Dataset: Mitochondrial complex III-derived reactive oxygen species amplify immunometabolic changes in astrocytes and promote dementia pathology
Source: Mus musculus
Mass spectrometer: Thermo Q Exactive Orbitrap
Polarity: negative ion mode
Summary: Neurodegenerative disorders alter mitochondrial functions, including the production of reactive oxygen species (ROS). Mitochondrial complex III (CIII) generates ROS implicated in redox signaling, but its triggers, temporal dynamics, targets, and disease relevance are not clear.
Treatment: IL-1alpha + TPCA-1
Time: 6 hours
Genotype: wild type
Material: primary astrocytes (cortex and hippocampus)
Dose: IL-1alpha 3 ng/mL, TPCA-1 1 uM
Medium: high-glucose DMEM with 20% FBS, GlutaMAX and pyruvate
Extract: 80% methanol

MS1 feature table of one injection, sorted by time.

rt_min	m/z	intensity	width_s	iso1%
7.87	165.077	2.8e4	10	-
7.87	325.065	2.5e4	10	-
7.89	89.021	2.9e5	15	-
7.89	89.021	1.3e5	6	-
7.89	263.023	5.3e4	19	-
7.89	217.020	3.1e4	19	-
7.89	274.112	3.0e4	7	-
7.89	152.996	2.9e4	40	-
7.91	89.019	7.7e4	14	-
7.91	199.037	5.1e4	14	-
7.91	211.020	3.6e4	6	-
7.91	231.006	2.8e4	41	-
7.93	89.001	1.1e5	5	-
7.93	233.040	5.2e4	19	-
7.93	269.979	2.9e4	12	-
7.93	159.102	2.8e4	39	-
7.95	270.975	8.8e4	20	-
7.95	315.036	5.0e4	20	-
7.95	375.045	4.3e4	17	-
7.95	593.011	3.4e4	14	-
7.95	344.051	3.4e4	11	-
7.95	141.056	3.3e4	63	-
7.95	537.040	3.0e4	12	-
7.95	247.013	2.8e4	12	-
7.97	129.019	1.5e5	20	-
7.97	373.047	1.2e5	21	-
7.97	192.998	7.3e4	16	-
7.97	287.989	5.5e4	17	-
7.97	329.013	4.2e4	19	-
7.97	192.002	3.5e4	10	-
7.97	185.056	3.3e4	10	-
7.97	455.037	2.9e4	11	-
7.99	288.986	2.1e5	17	-
7.99	291.057	2.0e5	11	25
7.99	129.017	1.9e5	16	-
7.99	178.978	1.2e5	115	-
7.99	395.042	7.8e4	20	-
7.99	403.058	7.7e4	12	39
7.99	314.041	7.4e4	19	-
7.99	283.068	5.9e4	16	-
7.99	217.012	5.4e4	7	-
7.99	208.983	4.4e4	6	-
7.99	94.990	4.4e4	254	-
7.99	315.024	3.4e4	22	-
7.99	145.025	3.1e4	10	-
8.01	115.021	2.9e5	16	-
8.01	179.056	2.3e5	11	-
8.01	343.049	1.9e5	15	-
8.01	221.012	1.6e5	12	-
8.01	447.034	1.5e5	22	21
8.01	174.002	5.5e4	12	-
8.01	133.031	5.2e4	16	-
8.01	146.983	4.7e4	19	-
8.01	433.068	4.4e4	26	-
8.01	211.008	4.0e4	24	-
8.01	477.031	3.6e4	12	-
8.01	208.988	3.2e4	11	-
8.01	234.010	3.1e4	15	-
8.04	146.082	2.4e5	14	-
8.04	94.972	8.6e4	224	-
8.04	173.012	7.8e4	21	-
8.04	114.024	7.6e4	15	-
8.04	395.029	7.1e4	19	-
8.04	206.991	5.8e4	17	-
8.04	253.030	5.5e4	16	-
8.04	228.085	4.3e4	19	-
8.04	402.974	3.6e4	26	-
8.04	925.707	3.4e4	11	-
8.04	120.020	3.3e4	52	-
8.04	387.026	2.7e4	35	-
8.06	313.039	3.9e5	21	-
8.06	313.026	1.4e5	21	34
8.06	507.042	1.2e5	22	43
8.06	125.001	1.1e5	14	-
8.06	71.014	8.0e4	20	-
8.06	591.013	5.0e4	20	-
8.06	485.048	4.7e4	22	-
8.06	529.037	4.6e4	10	-
8.06	455.050	4.6e4	17	38
8.06	340.987	4.1e4	31	-
8.06	268.992	3.8e4	15	-
8.06	568.052	2.9e4	9	-
8.06	253.018	2.9e4	17	-
8.08	425.040	2.2e5	27	35
8.08	162.023	1.1e5	12	-
8.08	146.046	9.4e4	14	-
8.08	381.005	6.6e4	35	-
8.08	320.971	5.0e4	14	-
8.08	374.049	5.0e4	9	-
8.08	246.981	4.4e4	24	-
8.08	114.936	3.7e4	36	-
8.08	673.015	2.9e4	14	-
8.08	486.049	2.5e4	16	-
8.10	365.031	3.5e5	63	-
8.10	531.003	5.4e4	17	-
8.10	567.051	4.0e4	6	-
8.10	592.014	3.6e4	11	-
8.10	185.118	3.0e4	54	-
8.12	258.984	7.2e4	69	-
8.12	201.057	5.8e4	12	-
